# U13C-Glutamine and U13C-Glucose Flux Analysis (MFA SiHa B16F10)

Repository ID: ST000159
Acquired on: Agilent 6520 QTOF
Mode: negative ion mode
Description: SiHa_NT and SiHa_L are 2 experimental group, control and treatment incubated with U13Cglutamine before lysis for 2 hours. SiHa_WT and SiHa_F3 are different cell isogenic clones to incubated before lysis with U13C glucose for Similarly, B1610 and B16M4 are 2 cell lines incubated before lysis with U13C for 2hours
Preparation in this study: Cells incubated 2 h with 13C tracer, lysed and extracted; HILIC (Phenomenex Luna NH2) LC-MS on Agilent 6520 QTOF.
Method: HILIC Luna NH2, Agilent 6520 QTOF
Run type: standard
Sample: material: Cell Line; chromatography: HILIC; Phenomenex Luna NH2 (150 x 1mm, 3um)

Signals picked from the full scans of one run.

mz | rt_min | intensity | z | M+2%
565.317 | 10.44 | 1.1e3 | - | -
351.224 | 10.45 | 1.5e3 | - | -
433.298 | 10.45 | 1.4e3 | - | -
408.987 | 10.45 | 9.5e2 | - | -
131.908 | 10.45 | 9.3e2 | - | -
515.329 | 10.47 | 1.3e3 | - | -
395.879 | 10.47 | 1.2e3 | - | -
588.265 | 10.47 | 1.2e3 | - | -
434.971 | 10.47 | 1.1e3 | - | -
242.102 | 10.47 | 1.0e3 | - | -
573.237 | 10.47 | 1.0e3 | - | -
345.083 | 10.49 | 1.4e3 | - | -
294.101 | 10.49 | 1.1e3 | - | -
422.992 | 10.50 | 2.2e3 | - | -
268.084 | 10.50 | 1.7e3 | - | -
177.041 | 10.50 | 1.1e3 | - | -
551.309 | 10.50 | 1.0e3 | - | -
512.294 | 10.50 | 9.8e2 | - | -
456.833 | 10.50 | 9.6e2 | - | -
339.125 | 10.52 | 1.5e3 | - | -
342.174 | 10.52 | 1.5e3 | - | -
652.187 | 10.52 | 1.3e3 | - | -
521.310 | 10.52 | 1.3e3 | - | -
401.932 | 10.52 | 1.2e3 | - | -
634.172 | 10.52 | 1.0e3 | - | -
524.221 | 10.54 | 2.2e3 | - | -
408.280 | 10.54 | 1.5e3 | - | -
452.929 | 10.54 | 1.1e3 | - | -
384.847 | 10.54 | 1.1e3 | - | -
557.222 | 10.54 | 1.0e3 | - | -
333.001 | 10.54 | 1.0e3 | - | -
311.172 | 10.55 | 2.3e3 | - | -
325.019 | 10.55 | 2.0e3 | - | -
279.163 | 10.55 | 1.3e3 | - | -
515.321 | 10.55 | 1.3e3 | - | -
425.270 | 10.55 | 1.1e3 | - | -
347.012 | 10.55 | 1.0e3 | - | -
455.253 | 10.55 | 9.9e2 | - | -
555.205 | 10.55 | 9.9e2 | - | -
275.166 | 10.55 | 9.4e2 | - | -
342.169 | 10.57 | 1.5e3 | - | -
481.288 | 10.57 | 1.5e3 | - | -
451.931 | 10.57 | 1.3e3 | - | -
312.001 | 10.57 | 1.1e3 | - | -
357.000 | 10.57 | 1.0e3 | - | -
338.841 | 10.57 | 9.9e2 | - | -
600.230 | 10.57 | 9.4e2 | - | -
176.047 | 10.59 | 2.3e3 | - | -
314.986 | 10.59 | 1.7e3 | - | -
683.182 | 10.59 | 1.4e3 | - | -
572.246 | 10.59 | 1.3e3 | - | -
285.847 | 10.59 | 1.2e3 | - | -
349.030 | 10.59 | 1.1e3 | - | -
374.864 | 10.59 | 1.1e3 | - | -
430.968 | 10.59 | 9.5e2 | - | -
309.174 | 10.60 | 1.7e3 | - | -
211.069 | 10.60 | 1.4e3 | - | -
289.060 | 10.60 | 1.2e3 | - | -
373.053 | 10.60 | 1.1e3 | - | -
353.198 | 10.60 | 1.0e3 | - | -
208.935 | 10.60 | 9.8e2 | - | -
547.222 | 10.62 | 1.3e3 | 1 | -
413.053 | 10.62 | 1.2e3 | - | -
380.979 | 10.64 | 1.0e3 | - | -
458.239 | 10.64 | 9.9e2 | - | -
631.214 | 10.65 | 1.0e3 | - | -
275.166 | 10.65 | 1.0e3 | - | -
307.189 | 10.67 | 1.5e3 | - | -
247.043 | 10.69 | 1.9e3 | - | -
482.958 | 10.69 | 1.5e3 | - | -
537.295 | 10.69 | 9.8e2 | - | -
606.188 | 10.70 | 1.1e3 | - | -
176.045 | 10.72 | 2.1e3 | - | -
629.747 | 10.72 | 1.0e3 | - | -
428.251 | 10.74 | 1.7e3 | - | -
299.129 | 10.74 | 1.2e3 | - | -
421.231 | 10.74 | 1.2e3 | - | -
416.826 | 10.74 | 1.1e3 | - | -
455.260 | 10.74 | 9.9e2 | - | -
625.208 | 10.74 | 9.8e2 | - | -
335.061 | 10.75 | 1.2e3 | - | -
712.151 | 10.75 | 9.9e2 | - | -
309.176 | 10.77 | 1.8e3 | - | -
429.199 | 10.77 | 1.7e3 | - | -
450.310 | 10.77 | 1.4e3 | - | -
364.825 | 10.77 | 1.0e3 | - | -
365.824 | 10.77 | 9.6e2 | - | -
311.167 | 10.79 | 2.0e3 | - | -
574.213 | 10.79 | 1.1e3 | - | -
463.291 | 10.79 | 1.0e3 | - | -
540.348 | 10.80 | 2.1e3 | - | -
258.921 | 10.80 | 1.6e3 | - | -
394.903 | 10.80 | 1.5e3 | - | -
258.075 | 10.80 | 1.0e3 | - | -
433.829 | 10.80 | 1.0e3 | - | -
487.284 | 10.82 | 1.7e3 | - | -
379.256 | 10.82 | 1.6e3 | - | -
323.868 | 10.82 | 1.5e3 | - | -
289.058 | 10.82 | 1.0e3 | - | -
495.308 | 10.84 | 1.5e3 | - | -
484.290 | 10.84 | 1.0e3 | - | -
631.213 | 10.85 | 1.3e3 | - | -
512.298 | 10.85 | 9.9e2 | - | -
338.895 | 10.89 | 1.5e3 | - | -
208.936 | 10.89 | 1.1e3 | - | -
433.834 | 10.90 | 1.1e3 | - | -
554.321 | 10.90 | 9.6e2 | - | -
499.304 | 10.92 | 2.0e3 | - | -
392.964 | 10.92 | 1.9e3 | - | -
524.223 | 10.92 | 1.8e3 | - | -
332.000 | 10.92 | 1.6e3 | - | -
304.062 | 10.92 | 9.7e2 | - | -
540.354 | 10.94 | 1.9e3 | - | -
342.170 | 10.94 | 1.3e3 | - | -
493.306 | 10.94 | 1.3e3 | - | -
509.308 | 10.94 | 1.3e3 | - | -
515.322 | 10.94 | 1.2e3 | - | -
709.185 | 10.94 | 1.1e3 | 1 | -
630.750 | 10.94 | 1.0e3 | - | -
220.066 | 10.94 | 1.0e3 | - | -
467.302 | 10.94 | 9.4e2 | - | -
288.911 | 10.95 | 1.2e3 | - | -
451.940 | 10.95 | 1.1e3 | - | -
495.314 | 10.97 | 1.6e3 | - | -
211.065 | 10.97 | 1.5e3 | - | -
465.295 | 10.97 | 1.2e3 | - | -
481.292 | 10.97 | 1.2e3 | - | -
295.891 | 10.99 | 2.5e3 | - | -
441.803 | 10.99 | 2.0e3 | 1 | -
258.927 | 10.99 | 1.9e3 | - | -
368.186 | 10.99 | 1.4e3 | - | -
634.177 | 10.99 | 1.1e3 | - | -
428.256 | 11.00 | 1.9e3 | - | -
322.871 | 11.00 | 1.7e3 | - | -
482.277 | 11.00 | 1.1e3 | - | -
456.834 | 11.00 | 1.1e3 | - | -
486.260 | 11.00 | 1.0e3 | - | -
196.996 | 11.00 | 1.0e3 | - | -
339.195 | 11.02 | 1.8e3 | - | -
397.868 | 11.02 | 1.6e3 | - | -
409.830 | 11.02 | 1.3e3 | - | -
256.871 | 11.02 | 1.3e3 | - | -
547.221 | 11.02 | 1.1e3 | - | -
294.100 | 11.02 | 9.7e2 | - | -
423.794 | 11.04 | 1.6e3 | - | -
539.314 | 11.04 | 1.4e3 | - | -
423.274 | 11.04 | 1.3e3 | - | -
450.309 | 11.04 | 1.2e3 | - | -
189.932 | 11.04 | 1.1e3 | - | -
235.924 | 11.04 | 9.5e2 | - | -
211.066 | 11.05 | 1.3e3 | - | -
312.000 | 11.05 | 1.2e3 | - | -
285.850 | 11.05 | 1.1e3 | - | -
470.261 | 11.05 | 1.1e3 | - | -
337.202 | 11.07 | 1.3e3 | - | -
451.933 | 11.07 | 1.3e3 | - | -
364.825 | 11.07 | 1.2e3 | - | -
649.219 | 11.09 | 1.9e3 | - | -
247.039 | 11.09 | 1.8e3 | - | -
283.973 | 11.09 | 1.5e3 | - | -
652.185 | 11.09 | 1.3e3 | - | -
452.930 | 11.09 | 1.2e3 | - | -
481.287 | 11.09 | 1.0e3 | - | -
296.162 | 11.09 | 9.6e2 | - | -
268.087 | 11.10 | 2.2e3 | - | -
581.366 | 11.10 | 1.6e3 | - | -
401.935 | 11.12 | 1.1e3 | - | -
630.752 | 11.12 | 1.1e3 | - | -
415.824 | 11.12 | 9.6e2 | - | -
487.284 | 11.14 | 2.1e3 | - | -
309.179 | 11.14 | 1.4e3 | - | -
196.994 | 11.14 | 1.4e3 | - | -
296.889 | 11.14 | 1.3e3 | - | -
429.245 | 11.14 | 1.2e3 | - | -
523.312 | 11.14 | 1.2e3 | - | -
547.230 | 11.14 | 1.1e3 | - | -
334.851 | 11.14 | 1.0e3 | - | -
408.284 | 11.15 | 2.0e3 | - | -
321.207 | 11.15 | 1.5e3 | - | -
194.988 | 11.15 | 1.3e3 | - | -
605.197 | 11.15 | 1.3e3 | - | -
357.001 | 11.15 | 1.1e3 | - | -
177.042 | 11.15 | 1.0e3 | - | -
254.023 | 11.17 | 1.3e3 | - | -
455.254 | 11.17 | 1.0e3 | - | -
311.995 | 11.17 | 1.0e3 | - | -
297.154 | 11.19 | 1.9e3 | - | -
395.878 | 11.19 | 1.4e3 | - | -
345.082 | 11.19 | 1.3e3 | - | -
275.109 | 11.19 | 1.1e3 | - | -
501.770 | 11.20 | 1.7e3 | 1 | -
423.276 | 11.20 | 1.3e3 | - | -
433.294 | 11.20 | 1.3e3 | - | -
385.214 | 11.20 | 1.2e3 | - | -
389.980 | 11.20 | 1.2e3 | - | -
356.997 | 11.20 | 1.1e3 | - | -
498.315 | 11.22 | 2.4e3 | - | -
247.042 | 11.22 | 2.1e3 | - | -
314.984 | 11.22 | 1.7e3 | - | -
540.341 | 11.22 | 1.4e3 | - | -
339.882 | 11.22 | 1.4e3 | - | -
156.945 | 11.22 | 1.3e3 | - | -
330.014 | 11.22 | 1.2e3 | - | -
652.188 | 11.24 | 1.2e3 | - | -
258.073 | 11.24 | 1.2e3 | - | -
401.930 | 11.25 | 1.2e3 | - | -
465.288 | 11.25 | 1.1e3 | - | -
476.845 | 11.25 | 1.1e3 | - | -
249.039 | 11.25 | 1.0e3 | - | -
537.300 | 11.25 | 9.8e2 | - | -
258.922 | 11.27 | 1.9e3 | - | -
493.800 | 11.27 | 1.3e3 | - | -
317.924 | 11.27 | 9.8e2 | - | -
322.868 | 11.29 | 1.7e3 | - | -
285.847 | 11.29 | 1.3e3 | - | -
450.315 | 11.29 | 1.3e3 | - | -
356.856 | 11.29 | 1.2e3 | - | -
588.257 | 11.29 | 1.1e3 | - | -
291.103 | 11.29 | 1.1e3 | - | -
242.102 | 11.29 | 1.0e3 | - | -
743.141 | 11.29 | 1.0e3 | - | -
275.169 | 11.29 | 1.0e3 | - | -
485.265 | 11.30 | 2.0e3 | - | -
409.828 | 11.30 | 1.3e3 | - | -
311.169 | 11.32 | 2.3e3 | - | -
425.284 | 11.32 | 1.4e3 | - | -
289.059 | 11.32 | 1.3e3 | - | -
257.953 | 11.32 | 1.1e3 | - | -
389.984 | 11.32 | 1.0e3 | - | -
632.203 | 11.32 | 1.0e3 | - | -
339.124 | 11.34 | 1.7e3 | - | -
434.970 | 11.34 | 1.3e3 | - | -
455.258 | 11.34 | 1.2e3 | - | -
382.835 | 11.34 | 1.0e3 | - | -
494.964 | 11.34 | 1.0e3 | - | -
329.234 | 11.34 | 9.9e2 | - | -
413.048 | 11.34 | 9.4e2 | - | -
523.322 | 11.35 | 1.4e3 | - | -
451.937 | 11.35 | 1.3e3 | - | -
385.210 | 11.35 | 1.3e3 | - | -
539.316 | 11.35 | 1.1e3 | - | -
428.253 | 11.37 | 1.8e3 | - | -
339.189 | 11.37 | 1.5e3 | - | -
509.307 | 11.37 | 1.2e3 | - | -
294.176 | 11.37 | 1.2e3 | - | -
512.296 | 11.37 | 9.5e2 | - | -
705.993 | 11.39 | 1.7e3 | - | -
433.833 | 11.39 | 1.4e3 | - | -
313.904 | 11.39 | 1.4e3 | - | -
574.223 | 11.39 | 1.2e3 | - | -
180.989 | 11.40 | 2.2e3 | - | -
727.997 | 11.40 | 1.1e3 | - | -
465.296 | 11.40 | 1.1e3 | - | -
368.182 | 11.40 | 9.9e2 | - | -
314.986 | 11.42 | 1.7e3 | - | -
250.078 | 11.42 | 9.9e2 | - | -
256.871 | 11.44 | 1.2e3 | - | -
314.900 | 11.44 | 1.1e3 | - | -
482.277 | 11.44 | 9.5e2 | - | -
334.938 | 11.45 | 1.9e3 | - | -
573.235 | 11.45 | 1.2e3 | - | -
709.185 | 11.45 | 1.0e3 | - | -
485.261 | 11.47 | 2.5e3 | - | -
332.995 | 11.47 | 1.4e3 | - | -
482.962 | 11.47 | 1.0e3 | - | -
652.182 | 11.47 | 1.0e3 | - | -
392.964 | 11.49 | 1.9e3 | - | -
525.305 | 11.49 | 1.4e3 | - | -
449.289 | 11.49 | 1.4e3 | - | -
346.014 | 11.49 | 1.4e3 | - | -
496.287 | 11.49 | 1.1e3 | - | -
294.182 | 11.49 | 9.9e2 | - | -
546.229 | 11.50 | 2.3e3 | - | -
405.984 | 11.50 | 1.4e3 | - | -
515.326 | 11.50 | 1.2e3 | - | -
311.061 | 11.50 | 1.1e3 | - | -
495.303 | 11.52 | 1.5e3 | - | -
572.240 | 11.52 | 1.3e3 | - | -
470.266 | 11.52 | 1.0e3 | - | -
408.987 | 11.52 | 9.9e2 | - | -
373.867 | 11.54 | 2.4e3 | - | -
334.848 | 11.54 | 1.1e3 | - | -
258.077 | 11.54 | 9.6e2 | - | -
355.857 | 11.55 | 1.9e3 | - | -
309.176 | 11.55 | 1.5e3 | - | -
493.311 | 11.55 | 1.2e3 | - | -
536.809 | 11.55 | 1.0e3 | - | -
454.867 | 11.55 | 9.7e2 | - | -
524.231 | 11.57 | 1.6e3 | - | -
481.291 | 11.57 | 1.2e3 | - | -
447.279 | 11.57 | 9.8e2 | - | -
456.834 | 11.59 | 1.6e3 | - | -
211.068 | 11.59 | 1.2e3 | - | -
353.027 | 11.59 | 1.0e3 | - | -
652.193 | 11.59 | 1.0e3 | - | -
347.013 | 11.59 | 1.0e3 | - | -
294.099 | 11.59 | 9.9e2 | - | -
509.306 | 11.59 | 9.8e2 | - | -
422.991 | 11.60 | 2.4e3 | - | -
247.041 | 11.60 | 1.9e3 | - | -
588.258 | 11.60 | 1.1e3 | - | -
382.163 | 11.60 | 1.0e3 | - | -
439.117 | 11.62 | 2.2e3 | - | -
557.225 | 11.62 | 1.0e3 | - | -
394.903 | 11.64 | 2.0e3 | - | -
342.171 | 11.64 | 1.4e3 | - | -
451.933 | 11.64 | 1.2e3 | - | -
130.985 | 11.65 | 2.4e3 | - | -
524.224 | 11.65 | 1.6e3 | - | -
332.998 | 11.65 | 1.0e3 | - | -
508.809 | 11.67 | 1.6e3 | - | -
475.842 | 11.67 | 1.5e3 | - | -
537.295 | 11.67 | 1.2e3 | - | -
256.869 | 11.67 | 1.1e3 | - | -
463.288 | 11.67 | 9.9e2 | - | -
447.270 | 11.67 | 9.5e2 | - | -
441.802 | 11.69 | 2.3e3 | - | -
683.173 | 11.69 | 1.8e3 | - | -
433.297 | 11.69 | 1.6e3 | - | -
364.887 | 11.69 | 1.6e3 | 3 | -
296.888 | 11.69 | 1.5e3 | - | -
374.864 | 11.69 | 1.5e3 | - | -
605.191 | 11.69 | 1.4e3 | - | -
525.306 | 11.69 | 1.3e3 | - | -
335.061 | 11.69 | 1.1e3 | - | -
394.968 | 11.69 | 1.0e3 | - | -
486.262 | 11.69 | 9.9e2 | - | -
339.194 | 11.70 | 1.8e3 | - | -
456.837 | 11.70 | 1.6e3 | - | -
523.315 | 11.70 | 1.4e3 | - | -
246.940 | 11.70 | 9.6e2 | - | -
279.162 | 11.72 | 1.3e3 | - | -
289.062 | 11.72 | 1.1e3 | - | -
337.201 | 11.72 | 1.0e3 | - | -
454.860 | 11.72 | 9.8e2 | - | -
451.936 | 11.74 | 1.4e3 | - | -
346.013 | 11.74 | 1.3e3 | - | -
379.257 | 11.74 | 1.1e3 | - | -
594.778 | 11.74 | 1.1e3 | - | -
408.986 | 11.74 | 9.5e2 | - | -
232.065 | 11.74 | 9.5e2 | - | -
337.900 | 11.75 | 2.4e3 | - | -
408.283 | 11.75 | 1.7e3 | - | -
373.052 | 11.75 | 1.1e3 | - | -
120.039 | 11.75 | 1.1e3 | - | -
509.299 | 11.75 | 1.0e3 | - | -
130.990 | 11.77 | 2.3e3 | - | -
247.043 | 11.77 | 1.6e3 | - | -
709.196 | 11.77 | 1.3e3 | - | -
496.294 | 11.77 | 1.1e3 | - | -
353.193 | 11.77 | 1.0e3 | - | -
617.351 | 11.77 | 9.5e2 | - | -
356.997 | 11.77 | 9.4e2 | - | -
493.305 | 11.79 | 1.3e3 | - | -
389.982 | 11.79 | 1.3e3 | - | -
411.229 | 11.79 | 1.3e3 | - | -
364.887 | 11.79 | 1.2e3 | - | -
634.178 | 11.79 | 1.0e3 | - | -
294.179 | 11.80 | 1.1e3 | - | -
256.088 | 11.80 | 1.1e3 | - | -
434.973 | 11.80 | 1.1e3 | - | -
211.065 | 11.82 | 1.4e3 | - | -
527.291 | 11.82 | 9.9e2 | - | -
285.050 | 11.84 | 1.7e3 | - | -
296.888 | 11.84 | 1.5e3 | - | -
425.286 | 11.84 | 1.3e3 | - | -
539.313 | 11.84 | 1.3e3 | - | -
624.206 | 11.84 | 1.3e3 | - | -
409.828 | 11.85 | 1.1e3 | - | -
285.847 | 11.85 | 1.0e3 | - | -
297.153 | 11.87 | 1.7e3 | - | -
617.330 | 11.87 | 1.0e3 | - | -
242.105 | 11.87 | 9.4e2 | - | -
307.191 | 11.89 | 1.4e3 | - | -
572.244 | 11.89 | 1.3e3 | - | -
605.199 | 11.89 | 1.2e3 | - | -
449.293 | 11.90 | 1.7e3 | - | -
380.976 | 11.90 | 1.2e3 | - | -
481.291 | 11.90 | 1.0e3 | - | -
256.871 | 11.90 | 1.0e3 | - | -
405.978 | 11.90 | 1.0e3 | - | -
311.060 | 11.90 | 9.8e2 | - | -
670.709 | 11.90 | 9.6e2 | - | -
553.783 | 11.90 | 9.4e2 | - | -
395.877 | 11.92 | 1.4e3 | - | -
235.923 | 11.92 | 1.2e3 | - | -
631.211 | 11.92 | 1.2e3 | - | -
515.325 | 11.94 | 1.2e3 | - | -
337.203 | 11.94 | 1.1e3 | - | -
177.042 | 11.94 | 1.0e3 | - | -
326.188 | 11.94 | 9.9e2 | - | -
496.287 | 11.95 | 1.3e3 | - | -
547.226 | 11.95 | 1.2e3 | - | -
279.163 | 11.97 | 1.5e3 | - | -
364.888 | 11.97 | 1.5e3 | - | -
476.842 | 11.97 | 1.2e3 | - | -
444.972 | 11.97 | 1.1e3 | - | -
374.867 | 11.99 | 1.3e3 | - | -
256.084 | 11.99 | 9.7e2 | - | -
508.813 | 12.00 | 2.0e3 | - | -
